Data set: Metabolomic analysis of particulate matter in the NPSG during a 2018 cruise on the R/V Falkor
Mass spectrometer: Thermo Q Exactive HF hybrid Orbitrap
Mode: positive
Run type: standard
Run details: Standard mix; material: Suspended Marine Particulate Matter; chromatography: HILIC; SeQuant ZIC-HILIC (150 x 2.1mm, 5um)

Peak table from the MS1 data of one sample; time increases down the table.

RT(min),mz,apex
17.26,72.045,3.1e4
17.26,273.133,3.1e4
17.26,132.066,3.0e4
17.26,341.196,2.8e4
17.26,151.097,2.7e4
17.28,253.180,2.7e4
17.31,105.066,3.9e4
17.31,302.160,2.9e4
17.32,243.207,2.8e4
17.32,122.968,2.7e4
17.34,218.003,5.3e4
17.34,187.144,2.7e4
17.35,95.050,9.7e4
17.35,398.968,3.4e4
17.35,177.091,3.1e4
17.35,220.118,2.9e4
17.37,354.978,2.8e4
17.38,163.033,3.7e4
17.38,165.127,3.4e4
17.38,258.134,3.1e4
17.38,117.989,3.1e4
17.38,136.996,2.7e4
17.40,137.060,4.0e4
17.40,191.957,3.2e4
17.40,229.107,2.8e4
17.41,603.893,3.9e4
17.41,285.030,3.3e4
17.41,499.952,3.0e4
17.43,171.959,3.9e4
17.45,176.026,7.9e4
17.45,197.995,4.9e4
17.45,142.123,3.6e4
17.45,267.976,2.8e4
17.45,353.981,2.7e4
17.45,225.148,2.6e4
17.46,83.086,3.1e4
17.48,144.031,2.6e4
17.49,165.064,4.5e4
17.49,437.997,4.4e4
17.49,500.949,3.4e4
17.49,193.002,3.1e4
17.49,227.200,3.0e4
17.55,95.050,9.6e4
17.55,245.139,3.2e4
17.55,167.143,3.2e4
17.55,107.050,3.1e4
17.55,198.149,3.0e4
17.55,273.133,2.9e4
17.55,145.934,2.8e4
17.58,143.154,3.2e4
17.58,290.196,3.0e4
17.58,147.117,2.9e4
17.58,178.986,2.8e4
17.60,220.118,3.0e4
17.61,142.048,4.1e4
17.61,398.968,3.5e4
17.61,123.111,3.0e4
17.61,328.978,2.9e4
17.61,143.067,2.9e4
17.63,138.066,3.3e4
17.64,183.036,2.8e4
17.66,96.056,3.7e4
17.67,99.092,3.3e4
17.69,332.207,3.1e4
17.69,241.107,3.1e4
17.69,122.060,3.0e4
17.70,145.028,3.4e4
17.70,222.170,2.9e4
17.70,302.196,2.8e4
17.72,501.914,6.9e4
17.72,95.546,4.3e4
17.72,207.073,3.5e4
17.72,648.886,3.4e4
17.72,128.107,3.1e4
17.72,320.171,2.8e4
17.74,83.050,3.2e4
17.74,98.097,3.1e4
17.74,114.055,2.9e4
17.74,243.207,2.6e4
17.77,142.086,3.7e4
17.77,91.030,3.6e4
17.77,122.689,2.9e4
17.78,274.165,3.5e4
17.78,193.002,2.9e4
17.78,227.201,2.7e4
17.78,302.160,2.6e4
17.80,137.984,4.3e4
17.80,279.001,4.0e4
17.80,129.066,3.1e4
17.80,183.036,2.8e4
17.81,502.915,4.3e4
17.81,257.933,3.6e4
17.81,278.212,3.2e4
17.81,145.934,2.7e4
17.83,151.097,3.7e4
17.83,246.134,3.1e4
17.84,523.896,4.1e4
17.84,172.097,3.9e4
17.84,647.883,3.8e4
17.84,192.954,3.5e4
17.84,258.134,3.4e4
17.84,603.894,2.9e4
17.84,240.986,2.9e4
17.86,163.033,3.8e4
17.86,137.056,3.8e4
17.86,267.977,3.4e4
17.86,137.060,3.0e4
17.86,108.081,2.9e4
17.87,329.964,3.8e4
17.87,122.547,3.6e4
17.87,415.982,3.2e4
17.87,649.883,3.0e4
17.87,542.940,2.8e4
17.89,64.016,4.1e4
17.89,496.917,3.6e4
17.89,243.016,3.5e4
17.89,168.102,3.2e4
17.89,143.154,2.9e4
17.89,353.981,2.9e4
17.89,139.087,2.8e4
17.90,143.067,2.9e4
17.92,72.045,3.4e4
17.92,172.153,3.1e4
17.92,105.034,3.1e4
17.92,648.885,3.0e4
17.92,126.091,2.7e4
17.93,185.154,3.4e4
17.93,106.038,3.1e4
17.93,222.149,2.7e4
17.95,100.040,3.3e4
17.95,157.122,2.9e4
17.95,245.139,2.9e4
17.96,202.180,2.6e4
17.96,128.082,2.6e4
17.98,95.050,9.6e4
17.98,178.123,3.5e4
18.00,273.133,2.7e4
18.00,224.128,2.6e4
18.03,99.532,6.7e4
18.03,191.957,3.6e4
18.03,187.144,3.1e4
18.04,147.117,2.8e4
18.04,280.176,2.7e4
18.06,227.267,2.7e4
18.06,152.107,2.7e4
18.07,274.165,3.6e4
18.07,167.143,3.0e4
18.07,149.133,2.8e4
18.07,398.968,2.8e4
18.07,290.196,2.7e4
18.09,95.050,1.1e5
18.09,98.991,3.0e4
18.09,246.134,2.7e4
18.10,167.071,4.8e4
18.10,98.069,3.3e4
18.10,142.123,3.3e4
18.10,102.055,2.6e4
18.12,71.030,3.5e4
18.12,143.154,2.9e4
18.15,132.066,3.0e4
18.15,278.211,2.7e4
18.16,273.133,2.8e4
18.16,649.883,2.7e4
18.16,129.055,2.7e4
18.16,102.029,2.6e4
18.19,117.989,4.4e4
18.19,114.055,2.8e4
18.19,107.050,2.7e4
18.19,143.003,2.6e4
18.21,85.065,3.5e4
18.21,297.049,3.4e4
18.21,212.128,3.4e4
18.21,73.065,3.3e4
18.22,244.191,3.8e4
18.24,261.133,2.8e4
18.26,151.097,3.3e4
18.26,83.050,3.3e4
18.26,136.996,3.2e4
18.27,499.951,3.0e4
18.29,267.976,3.2e4
18.29,364.197,2.9e4
18.29,137.133,2.7e4
18.30,603.893,3.2e4
18.32,136.112,3.8e4
18.32,209.154,3.4e4
18.32,258.134,3.3e4
18.32,167.143,3.1e4
18.32,138.066,2.9e4
18.32,116.953,2.7e4
18.33,269.138,3.6e4
18.35,278.212,3.1e4
18.35,228.123,2.7e4
18.35,152.107,2.6e4
18.36,222.149,3.2e4
18.36,163.033,3.0e4
18.36,191.957,2.9e4
18.36,143.081,2.6e4
18.36,147.117,2.6e4
18.38,225.148,2.7e4
18.39,95.050,1.1e5
